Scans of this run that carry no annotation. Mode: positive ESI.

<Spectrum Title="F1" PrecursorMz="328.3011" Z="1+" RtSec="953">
<moz>180.1151 181.1297 198.1858 228.1622 230.1854 268.1326 269.1344 283.1318 292.2114 293.1744 310.1310 311.2182 312.3188 318.9939</moz>
<intensity>14 10 9 12 12 21 11 18 10 9 100 44 9 12</intensity>
</Spectrum>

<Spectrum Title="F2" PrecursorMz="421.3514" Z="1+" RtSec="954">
<moz>95.0936 109.0460 123.1550 149.1718 151.1745 163.1517 177.1060 191.1768 361.2643 369.3635 371.3690 385.2996 403.3472 404.4286</moz>
<intensity>8 11 13 8 8 10 9 8 9 8 50 9 100 8</intensity>
</Spectrum>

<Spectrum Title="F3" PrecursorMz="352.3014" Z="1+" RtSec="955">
<moz>351.2885 352.2189 352.2667 352.3013 352.3642</moz>
<intensity>12 4 2 100 2</intensity>
</Spectrum>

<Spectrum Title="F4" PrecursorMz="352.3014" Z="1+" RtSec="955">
<moz>178.1488 220.1679 222.2263 239.1792 266.3145 278.3098 282.1620 292.2366 294.2757 295.2198 316.1478 333.2765 334.2712 335.3708</moz>
<intensity>10 11 22 11 8 10 8 18 14 8 15 14 100 8</intensity>
</Spectrum>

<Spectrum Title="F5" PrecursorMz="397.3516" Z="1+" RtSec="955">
<moz>109.1155 111.0855 123.0755 137.1098 185.1118 259.3116 271.2390 273.2090 309.2299 323.2962 331.2479 347.3768 378.4466 379.3297</moz>
<intensity>9 15 8 7 6 6 25 6 7 8 13 15 7 100</intensity>
</Spectrum>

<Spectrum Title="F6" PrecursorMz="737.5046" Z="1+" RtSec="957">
<moz>184.0740 737.5117</moz>
<intensity>100 9</intensity>
</Spectrum>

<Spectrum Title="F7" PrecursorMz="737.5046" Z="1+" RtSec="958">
<moz>184.0116 631.4831 663.4281 674.6680 675.7617 677.3925 679.5428 691.5795 692.5328 701.6158 702.5681 718.5046 719.5443 720.5729</moz>
<intensity>27 8 7 9 6 28 7 7 8 13 7 47 100 22</intensity>
</Spectrum>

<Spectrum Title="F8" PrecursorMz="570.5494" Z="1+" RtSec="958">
<moz>120.9868 123.0340 135.1246 137.1666 149.0456 225.2192 254.2736 271.2990 272.2790 328.3630 496.5522 552.6626</moz>
<intensity>6 4 8 5 7 41 20 8 100 13 7 4</intensity>
</Spectrum>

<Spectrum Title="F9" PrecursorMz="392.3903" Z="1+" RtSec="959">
<moz>100.0898 149.0326 210.0457 252.2008 266.2347 275.3426 280.3112 293.3485 294.2859 308.2983 310.2901 322.3712 336.3896 374.2815</moz>
<intensity>85 14 15 15 17 29 15 23 18 20 100 15 17 37</intensity>
</Spectrum>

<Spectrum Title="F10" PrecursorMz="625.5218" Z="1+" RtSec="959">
<moz>91.0545 93.0702 95.0859 105.0702 109.1016 119.0860 121.1017 131.0861 133.1018 145.1020 339.2911 341.3066 607.4957 625.5159</moz>
<intensity>29 25 54 22 29 27 20 25 19 19 24 86 19 100</intensity>
</Spectrum>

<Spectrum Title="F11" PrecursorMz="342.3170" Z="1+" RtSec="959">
<moz>341.2139 341.3052 341.3653 342.1318 342.1925 342.2243 342.2838 342.3169</moz>
<intensity>1 30 1 1 1 10 2 100</intensity>
</Spectrum>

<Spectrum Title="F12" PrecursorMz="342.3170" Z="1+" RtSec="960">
<moz>155.1629 197.0332 221.2465 240.2137 244.2928 258.2145 260.2822 264.2364 286.2181 297.2960 307.3425 323.4019 324.3164 325.2682</moz>
<intensity>13 10 8 10 14 17 14 8 9 9 11 10 100 45</intensity>
</Spectrum>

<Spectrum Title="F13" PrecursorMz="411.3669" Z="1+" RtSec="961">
<moz>95.0477 97.1090 109.1447 111.0877 123.0495 125.1354 137.1530 329.3333 341.3575 345.2620 355.3123 392.3408 393.3413 394.3265</moz>
<intensity>10 12 9 13 8 7 8 9 8 8 7 15 100 8</intensity>
</Spectrum>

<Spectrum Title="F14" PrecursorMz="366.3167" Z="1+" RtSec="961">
<moz>284.2960 366.3171</moz>
<intensity>5 100</intensity>
</Spectrum>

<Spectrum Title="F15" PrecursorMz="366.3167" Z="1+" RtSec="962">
<moz>123.1598 240.0620 254.2825 266.3052 284.3160 288.2383 298.3457 306.2581 309.3149 320.3196 324.3841 330.3022 348.2355 349.2174</moz>
<intensity>9 5 6 4 100 4 4 11 8 7 7 6 77 8</intensity>
</Spectrum>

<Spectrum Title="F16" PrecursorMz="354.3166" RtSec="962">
<moz>353.2215 353.3049 354.1899 354.2294 354.3166 354.3484 354.3704 354.3938</moz>
<intensity>1 24 1 5 100 1 1 1</intensity>
</Spectrum>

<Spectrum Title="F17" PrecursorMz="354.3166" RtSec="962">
<moz>123.1248 137.1049 151.0368 152.1844 164.1439 175.1777 220.2406 222.1746 294.2566 296.2679 318.3218 335.4137 336.2838 337.2955</moz>
<intensity>17 12 12 13 15 12 14 11 27 12 38 24 100 15</intensity>
</Spectrum>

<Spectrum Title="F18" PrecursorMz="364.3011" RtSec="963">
<moz>363.2890 363.3781 364.2180 364.2648 364.3010 364.3585</moz>
<intensity>18 1 4 3 100 22</intensity>
</Spectrum>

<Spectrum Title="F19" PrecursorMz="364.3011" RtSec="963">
<moz>196.2209 223.2143 247.1293 252.1986 265.2703 266.1673 282.3224 304.2409 307.2496 308.1731 322.1739 345.4012 346.2962 347.2353</moz>
<intensity>13 13 18 17 15 14 22 15 24 18 12 43 100 34</intensity>
</Spectrum>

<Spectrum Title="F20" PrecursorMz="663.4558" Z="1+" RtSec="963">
<moz>184.0743 185.0776 439.2051 440.2095 495.2683 496.2719 551.3311 552.3347 608.3981</moz>
<intensity>33 9 6 11 39 100 24 95 30</intensity>
</Spectrum>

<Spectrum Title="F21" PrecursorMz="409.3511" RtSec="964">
<moz>109.0607 111.1345 123.0688 137.1773 151.1433 165.1479 177.1600 299.2561 339.2805 349.0618 359.3615 373.3534 390.3402 391.3046</moz>
<intensity>12 7 14 11 7 8 7 8 7 11 36 13 18 100</intensity>
</Spectrum>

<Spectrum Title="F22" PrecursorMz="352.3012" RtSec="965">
<moz>351.2887 352.2187 352.2590 352.3015</moz>
<intensity>12 4 1 100</intensity>
</Spectrum>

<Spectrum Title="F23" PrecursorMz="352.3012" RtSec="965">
<moz>113.0989 120.9932 123.1114 164.1804 204.2036 218.2708 220.1736 222.2677 238.2254 292.3318 295.2959 306.3248 334.3340 335.3027</moz>
<intensity>10 17 12 14 11 10 15 29 17 14 17 10 100 19</intensity>
</Spectrum>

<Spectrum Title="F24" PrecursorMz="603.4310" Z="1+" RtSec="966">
<moz>179.0791 259.1314 273.1663 313.1659 345.1507 363.1178 417.1855 584.5325 585.4497</moz>
<intensity>5 32 5 83 100 5 16 4 30</intensity>
</Spectrum>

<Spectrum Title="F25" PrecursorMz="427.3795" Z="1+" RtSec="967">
<moz>97.1014 121.1017 139.1124 185.1181 203.1288 427.3841</moz>
<intensity>4 12 30 100 94 58</intensity>
</Spectrum>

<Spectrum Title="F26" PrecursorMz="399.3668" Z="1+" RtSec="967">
<moz>101.1163 111.1247 125.0641 175.0924 203.1373 255.2109 259.1713 267.1577 269.2029 273.2144 299.1320 325.1049 343.2945 381.3062</moz>
<intensity>6 10 5 7 5 6 6 5 5 6 10 5 7 100</intensity>
</Spectrum>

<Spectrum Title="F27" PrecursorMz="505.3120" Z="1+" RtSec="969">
<moz>105.0894 343.1987 344.1978 345.2133 371.1716 400.2632 401.2910 447.3187 449.2106 477.2531 487.4203</moz>
<intensity>7 13 10 10 100 4 12 12 55 14 23</intensity>
</Spectrum>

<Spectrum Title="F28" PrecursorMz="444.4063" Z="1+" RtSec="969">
<moz>95.0864 97.0652 97.1018 109.1018 123.0818 123.1179 147.1182 164.1091 255.1223 288.7678 347.0205 394.3591 426.3257 426.3810</moz>
<intensity>60 30 34 34 34 48 31 41 31 30 48 59 90 100</intensity>
</Spectrum>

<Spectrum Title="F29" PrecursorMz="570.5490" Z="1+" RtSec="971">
<moz>123.1519 135.0258 149.1905 153.1540 207.2192 225.2121 254.3012 272.3156 328.3693 496.5556 514.4640 551.7689 552.5225 553.5491</moz>
<intensity>6 9 9 4 6 52 24 100 15 11 6 5 14 7</intensity>
</Spectrum>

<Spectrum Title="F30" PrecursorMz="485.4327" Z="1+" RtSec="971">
<moz>251.2415 318.1705 325.2652 353.2275 359.1953 365.2739 397.3987 425.3146 435.3396 443.4153 451.3848 466.4461 467.3697 468.3308</moz>
<intensity>7 12 7 7 15 7 7 13 7 11 26 20 100 19</intensity>
</Spectrum>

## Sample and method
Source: Homo sapiens
Acquired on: LTQ Orbitrap Velos
Sample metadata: strain: HEK293T-ACE2; material: cells; time: 24 h; treatment: SARS-CoV-2 infection (USA-WA1/2020)
Data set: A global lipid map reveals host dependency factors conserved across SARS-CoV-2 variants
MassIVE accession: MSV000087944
